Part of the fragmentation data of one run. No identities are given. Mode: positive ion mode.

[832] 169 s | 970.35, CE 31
BEGIN PEAKS
944.18:100
929.54:43
940.30:39
926.17:33
947.17:28
959.31:24
930.44:24
936.63:22
943.43:16
938.64:13
893.84:13
926.90:12
897.06:11
955.59:11
922.61:11
916.71:10
948.08:10
917.58:10
957.54:10
921.06:10
952.19:10
913.96:9
924.85:9
950.61:9
923.90:9
937.41:8
901.01:7
889.86:7
941.56:7
913.13:7
960.21:6
934.78:6
954.34:6
956.42:6
895.94:6
933.38:6
END PEAKS

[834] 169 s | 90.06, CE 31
BEGIN PEAKS
72.14:100
61.81:89
73.25:5
59.87:5
END PEAKS

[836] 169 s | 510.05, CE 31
BEGIN PEAKS
454.40:100
458.81:93
205.02:37
177.16:31
333.06:21
500.94:12
455.50:9
449.18:7
206.10:5
493.21:5
334.18:4
491.46:4
450.32:4
495.55:4
350.26:3
497.25:3
478.19:3
315.35:2
498.88:2
475.44:2
457.01:2
END PEAKS

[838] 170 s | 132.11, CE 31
BEGIN PEAKS
86.13:100
END PEAKS

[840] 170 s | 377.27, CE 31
BEGIN PEAKS
243.11:100
359.17:13
244.11:12
360.25:3
END PEAKS

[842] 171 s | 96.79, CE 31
BEGIN PEAKS
69.13:100
79.18:45
55.24:42
68.20:7
END PEAKS

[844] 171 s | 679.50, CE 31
BEGIN PEAKS
605.68:100
568.62:23
611.39:13
633.60:13
667.80:12
599.40:11
549.94:8
333.08:6
437.24:5
562.54:5
600.07:4
666.27:4
205.00:4
663.92:4
667.18:3
607.21:3
627.90:3
563.31:2
END PEAKS

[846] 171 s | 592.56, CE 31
BEGIN PEAKS
559.29:100
583.56:43
579.36:29
531.37:20
245.09:17
527.01:13
560.18:11
483.96:10
553.33:9
217.14:8
563.28:8
416.15:7
554.48:5
181.13:4
536.00:4
546.16:4
573.00:4
500.25:4
544.93:4
528.20:3
575.14:3
578.67:2
576.59:2
359.23:2
END PEAKS

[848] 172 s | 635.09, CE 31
BEGIN PEAKS
559.39:100
596.06:58
592.35:24
625.98:24
483.90:23
601.55:22
553.34:17
569.26:17
587.85:16
529.09:15
610.11:14
536.00:14
588.49:14
597.07:12
623.37:12
590.12:9
593.07:9
415.14:9
583.58:9
619.46:8
579.28:8
547.14:8
586.27:8
431.14:7
560.52:7
624.30:7
286.24:7
245.06:6
602.31:6
605.12:6
511.27:6
614.54:6
611.14:6
512.12:5
593.82:5
605.95:5
END PEAKS

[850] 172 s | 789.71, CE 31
BEGIN PEAKS
777.59:100
708.11:90
778.30:52
691.23:43
750.97:40
743.83:38
725.21:36
702.18:34
674.28:29
744.89:27
563.12:25
536.11:23
745.56:19
751.79:19
592.66:18
673.37:18
527.14:18
518.21:17
535.20:16
692.32:16
546.24:15
760.80:15
696.24:14
528.17:14
737.99:14
746.20:13
739.25:13
416.20:13
769.36:12
772.14:12
605.32:10
670.18:10
726.07:9
661.84:9
768.40:9
500.17:9
END PEAKS

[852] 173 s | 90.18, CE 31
BEGIN PEAKS
61.85:100
72.11:83
60.38:6
89.99:5
73.21:3
END PEAKS

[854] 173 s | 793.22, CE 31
BEGIN PEAKS
644.80:100
755.45:80
739.86:72
377.18:39
681.83:28
736.37:23
687.19:16
476.24:16
448.09:16
756.41:16
431.25:14
768.46:12
687.92:12
547.27:11
664.41:11
777.10:10
740.80:9
735.44:9
662.29:9
779.67:9
569.40:7
332.16:7
741.92:7
759.41:7
459.23:7
754.47:6
646.00:6
782.09:6
774.27:6
674.09:6
742.78:6
721.31:5
681.10:5
749.64:5
502.19:5
477.31:5
END PEAKS

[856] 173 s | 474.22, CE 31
BEGIN PEAKS
419.82:100
346.12:53
346.80:24
337.50:20
447.52:18
416.16:12
451.75:12
463.46:10
268.17:10
338.43:7
323.59:7
282.03:6
332.13:5
245.11:5
328.60:5
459.29:4
290.57:4
350.16:4
449.02:4
456.09:3
417.24:3
217.16:3
320.38:3
259.42:3
415.06:2
END PEAKS

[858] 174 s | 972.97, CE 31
BEGIN PEAKS
946.74:100
932.37:67
943.12:56
950.31:29
928.56:25
960.39:25
943.97:24
957.37:22
944.85:21
962.27:19
929.44:18
933.24:18
958.69:17
918.97:17
946.03:16
947.52:16
949.36:16
938.70:15
906.77:15
924.40:15
926.81:15
939.75:13
916.41:13
930.27:12
961.38:12
956.54:12
919.76:12
937.63:10
900.12:10
923.50:10
925.50:10
896.51:9
897.75:9
895.80:9
901.07:8
904.50:8
END PEAKS

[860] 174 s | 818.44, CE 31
BEGIN PEAKS
768.40:100
644.64:46
755.76:43
793.38:42
793.99:35
681.51:23
645.26:21
736.46:18
559.08:16
577.24:13
755.00:12
478.20:11
764.17:11
377.27:10
630.42:10
560.23:10
769.22:9
804.85:9
763.43:9
460.15:8
542.20:8
687.41:8
682.27:7
278.00:7
648.39:6
578.31:5
461.24:5
799.09:5
807.51:5
613.27:5
479.28:5
789.32:5
759.68:4
795.27:4
802.34:4
549.27:4
END PEAKS

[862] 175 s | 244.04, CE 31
BEGIN PEAKS
197.99:100
226.93:10
199.01:6
END PEAKS

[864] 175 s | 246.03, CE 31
BEGIN PEAKS
200.04:100
199.19:10
229.01:10
200.99:6
END PEAKS

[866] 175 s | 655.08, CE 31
BEGIN PEAKS
644.88:100
614.72:16
483.92:12
577.16:9
644.27:9
595.33:8
630.36:7
559.18:7
478.15:6
377.14:5
611.29:4
511.49:4
623.25:4
201.04:4
615.52:4
631.24:3
638.81:3
552.56:3
611.98:3
560.23:3
627.64:3
606.43:3
593.05:3
315.16:3
278.06:3
612.87:3
578.28:3
479.19:2
566.50:2
628.46:2
569.29:2
567.38:2
596.02:2
END PEAKS

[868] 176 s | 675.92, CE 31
BEGIN PEAKS
559.39:100
263.11:61
596.02:60
610.29:46
235.13:44
664.29:35
650.96:34
605.82:26
635.05:23
602.17:22
667.10:18
560.21:17
449.06:16
578.29:14
484.00:12
536.06:12
553.40:10
641.48:10
236.31:9
592.17:8
558.73:8
334.22:8
264.08:8
423.39:7
615.86:7
665.09:7
611.51:6
661.36:6
564.04:6
596.83:6
662.65:6
333.55:6
666.28:6
617.38:5
638.13:5
593.00:5
END PEAKS

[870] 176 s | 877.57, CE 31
BEGIN PEAKS
791.95:100
726.29:91
693.39:64
830.81:49
727.00:39
517.78:36
833.16:31
824.49:27
716.75:27
665.55:26
863.38:23
649.67:22
840.62:22
518.56:20
831.57:19
717.71:17
801.83:15
694.22:15
783.26:14
864.19:14
841.39:13
832.45:13
698.76:12
692.77:12
813.59:12
852.42:12
859.46:11
815.26:11
699.55:11
793.08:10
687.78:10
858.60:10
666.46:10
784.00:9
818.31:9
825.30:9
END PEAKS

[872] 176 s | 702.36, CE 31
BEGIN PEAKS
665.65:100
664.83:33
666.74:17
684.06:13
682.36:12
641.60:11
693.23:11
518.14:10
687.42:8
600.07:7
649.47:5
650.45:5
592.69:4
631.55:4
495.20:3
654.15:3
396.13:3
690.05:3
644.20:3
444.76:3
661.30:3
656.53:3
414.31:2
513.18:2
667.57:2
657.71:2
678.77:2
654.86:2
519.06:2
296.09:2
681.34:2
686.12:2
END PEAKS

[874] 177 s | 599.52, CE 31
BEGIN PEAKS
569.00:100
568.40:64
590.46:57
586.12:47
245.10:26
538.16:25
563.08:18
538.87:14
217.23:13
566.02:11
416.18:9
492.96:8
533.85:8
561.72:7
546.18:7
564.34:6
586.87:6
545.43:6
571.21:5
591.53:5
493.65:5
570.50:5
550.04:5
359.12:5
560.45:5
534.94:4
341.24:4
528.21:4
398.22:3
181.15:3
199.15:3
244.47:3
500.27:3
581.77:3
556.91:3
579.58:3
END PEAKS

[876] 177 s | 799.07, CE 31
BEGIN PEAKS
787.03:100
717.40:53
754.52:34
760.47:26
711.20:22
783.73:20
753.11:20
739.18:19
787.98:19
674.21:18
691.27:17
550.13:16
718.20:16
673.30:16
606.74:15
563.11:13
546.19:11
675.28:11
781.20:10
416.13:10
747.10:8
764.16:8
679.23:8
692.25:8
319.22:8
528.25:8
772.59:8
774.84:8
656.19:7
545.20:7
711.91:7
518.27:7
527.33:7
740.06:6
761.32:6
752.21:6
END PEAKS

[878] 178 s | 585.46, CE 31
BEGIN PEAKS
517.88:100
518.54:86
538.05:57
466.42:50
444.25:40
544.94:36
520.56:29
537.19:27
345.73:27
536.43:26
540.65:21
433.47:19
519.83:18
515.85:17
424.34:12
499.95:12
452.20:12
554.40:11
567.45:11
545.85:11
528.13:10
346.41:10
503.04:10
553.42:9
444.94:9
400.45:9
494.36:9
529.55:8
543.09:8
533.96:8
565.46:8
509.14:8
268.15:8
522.52:7
533.35:7
505.71:7
END PEAKS

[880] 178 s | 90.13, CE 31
BEGIN PEAKS
72.08:100
61.48:51
62.17:32
73.13:4
57.36:3
END PEAKS

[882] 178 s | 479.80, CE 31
BEGIN PEAKS
426.95:100
346.27:64
337.61:18
454.45:12
268.21:11
458.89:11
416.19:8
328.87:7
245.02:7
469.12:7
332.22:4
259.33:4
338.32:4
282.02:4
449.36:4
347.27:3
323.68:3
417.30:3
319.57:3
217.24:2
460.23:2
290.88:2
450.25:2
350.14:2
359.20:2
426.29:2
END PEAKS

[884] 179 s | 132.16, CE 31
BEGIN PEAKS
86.26:100
END PEAKS

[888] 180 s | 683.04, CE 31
BEGIN PEAKS
568.71:100
235.25:50
263.04:48
617.31:43
605.72:40
612.70:33
660.14:30
673.50:22
605.04:20
641.85:19
611.44:18
648.23:15
449.22:14
578.18:13
550.11:10
569.63:10
606.39:9
570.68:9
664.61:9
578.89:8
493.16:7
669.59:7
333.95:7
644.66:6
657.09:6
646.81:6
560.30:6
236.17:6
563.00:6
431.32:5
571.46:5
426.01:5
585.69:5
666.92:5
541.02:5
450.55:5
END PEAKS

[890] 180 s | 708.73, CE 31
BEGIN PEAKS
495.31:100
675.82:82
664.90:76
237.20:60
336.24:55
659.15:37
697.28:36
578.29:32
496.31:30
671.07:21
679.38:21
696.62:19
692.86:19
594.38:18
609.43:17
337.33:13
220.21:12
665.72:12
693.62:11
269.25:10
238.20:10
595.41:10
669.98:10
465.42:10
579.45:9
691.68:8
661.35:8
364.18:8
656.10:8
477.31:8
660.15:7
550.21:6
678.77:6
650.76:6
628.44:6
408.25:5
END PEAKS

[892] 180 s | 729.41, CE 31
BEGIN PEAKS
559.35:100
675.68:81
707.88:48
377.15:41
670.00:38
708.55:36
476.19:34
596.17:34
670.82:23
459.35:17
650.98:17
431.25:17
553.25:17
448.21:16
547.37:16
602.12:16
715.85:16
378.19:15
662.31:13
720.16:11
703.90:9
704.75:9
332.17:8
592.64:7
483.93:7
458.49:7
702.69:7
519.20:7
717.24:6
711.99:6
676.81:6
530.41:6
214.09:6
695.11:6
700.47:6
713.67:5
END PEAKS

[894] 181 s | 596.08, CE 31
BEGIN PEAKS
564.05:100
586.94:47
534.96:33
582.75:30
568.70:27
245.03:23
217.05:9
488.50:9
562.57:8
563.27:7
586.17:6
530.34:6
546.26:6
557.84:6
416.14:6
567.40:4
500.16:4
528.04:4
582.05:4
569.75:4
578.30:3
545.30:3
576.43:3
518.28:3
585.45:3
531.17:3
583.80:3
450.66:3
359.27:3
572.36:3
558.69:3
536.35:2
341.07:2
526.30:2
482.22:2
246.12:2
END PEAKS

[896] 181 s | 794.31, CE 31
BEGIN PEAKS
782.58:100
712.71:64
748.56:42
749.69:38
674.33:37
776.76:33
755.68:28
706.97:23
691.19:22
732.06:20
546.30:19
673.29:19
563.12:19
781.15:18
599.51:17
743.56:16
759.31:16
754.70:14
753.30:13
528.19:13
747.53:13
669.32:13
675.23:13
701.01:13
692.34:13
778.59:12
518.15:12
767.52:12
319.18:12
656.46:12
756.38:11
542.76:11
773.12:11
742.55:10
707.70:9
752.35:9
END PEAKS

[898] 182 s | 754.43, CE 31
BEGIN PEAKS
704.28:100
559.30:85
708.06:49
669.93:26
745.04:21
577.23:19
601.85:18
478.13:18
596.36:17
739.03:17
699.71:14
740.95:13
560.26:12
648.30:12
460.19:12
630.23:12
542.34:12
709.24:10
739.99:10
377.24:9
650.91:9
631.14:9
602.52:9
741.66:9
553.47:8
725.36:6
315.12:6
461.17:6
450.40:6
700.41:5
651.65:5
702.50:5
691.50:5
483.73:4
695.51:4
592.10:4
END PEAKS

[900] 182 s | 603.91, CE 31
BEGIN PEAKS
559.34:100
590.46:34
588.16:29
577.22:24
595.99:21
560.34:14
589.56:12
592.14:11
532.11:11
583.76:10
531.22:10
592.94:9
583.09:8
563.59:8
478.16:8
201.09:7
578.19:6
502.71:6
579.29:6
447.20:5
532.86:5
488.50:5
419.87:5
550.67:4
594.14:4
377.32:4
316.09:4
315.12:3
278.03:3
535.64:3
575.06:3
585.96:3
451.40:3
449.09:3
584.59:3
483.64:3
END PEAKS

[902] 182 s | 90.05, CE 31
BEGIN PEAKS
72.04:100
61.92:80
61.07:14
60.42:5
END PEAKS

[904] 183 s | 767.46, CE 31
BEGIN PEAKS
756.35:100
755.34:85
644.75:79
736.46:42
674.27:39
570.45:33
687.46:26
520.96:26
752.24:25
669.65:23
727.69:22
663.24:19
681.46:18
745.24:17
556.40:17
728.48:17
698.95:16
664.12:16
682.09:13
695.01:12
623.23:11
749.42:11
597.66:11
656.25:11
561.84:10
511.96:10
701.25:9
729.32:9
605.91:9
596.66:9
595.62:9
708.13:9
751.54:8
739.69:8
720.12:8
547.67:7
END PEAKS

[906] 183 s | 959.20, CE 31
BEGIN PEAKS
920.37:100
942.58:56
945.73:42
664.10:42
830.64:41
874.66:39
916.29:39
889.13:36
644.61:35
893.07:34
888.30:31
763.38:30
898.19:30
943.83:29
931.39:29
915.51:29
793.45:27
878.44:27
924.71:24
877.26:24
887.20:23
813.67:22
898.94:22
836.11:21
944.58:21
520.86:20
605.39:20
932.21:18
933.47:18
947.96:17
681.69:17
941.50:16
825.02:16
934.46:15
836.80:15
919.59:14
END PEAKS

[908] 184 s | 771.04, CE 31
BEGIN PEAKS
726.38:100
693.77:30
693.11:21
717.00:20
727.38:16
724.29:13
608.43:12
717.69:11
720.51:9
649.66:8
599.97:6
746.07:6
716.38:6
698.93:5
683.99:5
452.31:5
664.46:5
725.00:4
749.59:3
748.74:3
609.42:3
699.71:3
687.71:3
684.65:3
759.07:3
721.27:3
728.38:2
414.19:2
711.03:2
END PEAKS

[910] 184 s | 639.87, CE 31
BEGIN PEAKS
570.48:100
520.96:62
559.48:46
595.46:40
614.92:39
561.39:31
627.72:28
605.71:27
511.94:26
566.93:26
562.20:26
483.92:26
539.64:21
556.42:19
571.62:18
606.42:16
591.66:15
622.95:15
569.08:15
521.94:14
563.21:12
590.62:11
547.75:10
596.30:10
623.79:10
603.41:10
515.74:9
552.55:9
598.06:9
597.06:9
615.93:8
548.64:8
511.11:8
585.92:7
628.80:7
577.21:7
END PEAKS

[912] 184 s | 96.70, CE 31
BEGIN PEAKS
69.11:100
79.20:62
55.15:19
81.20:10
67.43:3
END PEAKS

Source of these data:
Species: Rattus norvegicus
MS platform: Thermo Q Exactive Orbitrap
Run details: method: positive mode, reversed phase C18-PFP; material: brain tissue; chromatography: Reversed phase; ACE Excel 2 C18-PFP (100 x 2.1mm, 2um)
Data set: Cocaine administration and withdrawal
